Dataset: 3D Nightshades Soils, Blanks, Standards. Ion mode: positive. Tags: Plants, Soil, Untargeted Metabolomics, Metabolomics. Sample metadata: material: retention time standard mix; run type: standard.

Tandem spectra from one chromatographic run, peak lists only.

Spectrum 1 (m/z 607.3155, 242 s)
+ [below 4%]: 284.0915, 254.1377, 234.1340, 155.0845, 117.0704, 105.0693
++ [4-15%]: 280.1970, 233.1312, 191.0833, 133.0853
+++ [15-50%]: 279.1913
++++ [above 50% of base peak]: 278.1898

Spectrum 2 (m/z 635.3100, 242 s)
+ [below 4%]: 210.1127, 205.0979, 166.0887, 144.0752, 124.0808
++ [4-15%]: 313.1295, 284.0956, 234.1341, 177.1094, 133.0836, 117.0688, 102.0664
+++ [15-50%]: 312.1209, 279.1928, 233.1320
++++ [above 50% of base peak]: 278.1902

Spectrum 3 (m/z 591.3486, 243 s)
+ [below 4%]: 234.1338, 204.0954, 105.0678
++ [4-15%]: 280.2004, 191.0820, 117.0669
+++ [15-50%]: 279.1908, 233.1317
++++ [above 50% of base peak]: 278.1881

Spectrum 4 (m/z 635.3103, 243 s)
+ [below 4%]: 124.0784, 105.0683
++ [4-15%]: 313.1225, 234.1325, 133.0865
+++ [15-50%]: 312.1214, 279.1923, 233.1330
++++ [above 50% of base peak]: 278.1893

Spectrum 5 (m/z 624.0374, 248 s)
+ [below 4%]: 541.0031, 475.9913, 457.9870, 455.9861, 415.9680, 413.9761, 393.9680, 133.0837
++ [4-15%]: 558.0115, 477.9897
+++ [15-50%]: 540.0051
++++ [above 50% of base peak]: 622.0280

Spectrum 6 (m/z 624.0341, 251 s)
+ [below 4%]: 624.0309, 475.9944, 455.9838, 415.9756, 413.9753, 351.9599
++ [4-15%]: 558.0150, 540.0054, 477.9881, 393.9675
++++ [above 50% of base peak]: 622.0281

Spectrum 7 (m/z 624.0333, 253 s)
+ [below 4%]: 624.0298, 541.0070, 455.9892, 415.9691, 413.9744, 289.9418
++ [4-15%]: 558.0140, 540.0046, 477.9881, 475.9924, 393.9707
++++ [above 50% of base peak]: 622.0288

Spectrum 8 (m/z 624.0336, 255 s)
+ [below 4%]: 624.0328, 455.9897, 415.9695, 413.9758, 331.9529, 289.9414
++ [4-15%]: 558.0157, 540.0056, 477.9863, 475.9951, 393.9696
++++ [above 50% of base peak]: 622.0298

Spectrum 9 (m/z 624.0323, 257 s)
+ [below 4%]: 624.0349, 558.0133, 541.0052, 475.9894, 413.9738
++ [4-15%]: 477.9872, 455.9861, 393.9670
+++ [15-50%]: 540.0049
++++ [above 50% of base peak]: 622.0295

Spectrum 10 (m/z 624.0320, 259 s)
+ [below 4%]: 541.0096, 415.9715, 413.9785, 393.9684, 331.9533
++ [4-15%]: 624.0324, 558.0120, 477.9882, 475.9924, 455.9880
+++ [15-50%]: 540.0042
++++ [above 50% of base peak]: 622.0288

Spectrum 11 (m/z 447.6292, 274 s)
++ [4-15%]: 361.0818, 342.0604, 324.0486, 315.0912, 306.0765, 305.2106, 304.0957, 298.0708, 269.0977, 258.0775
+++ [15-50%]: 305.0801
++++ [above 50% of base peak]: 314.0845, 268.0948

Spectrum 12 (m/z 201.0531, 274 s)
+++ [15-50%]: 173.5560
++++ [above 50% of base peak]: 189.5455, 184.1117
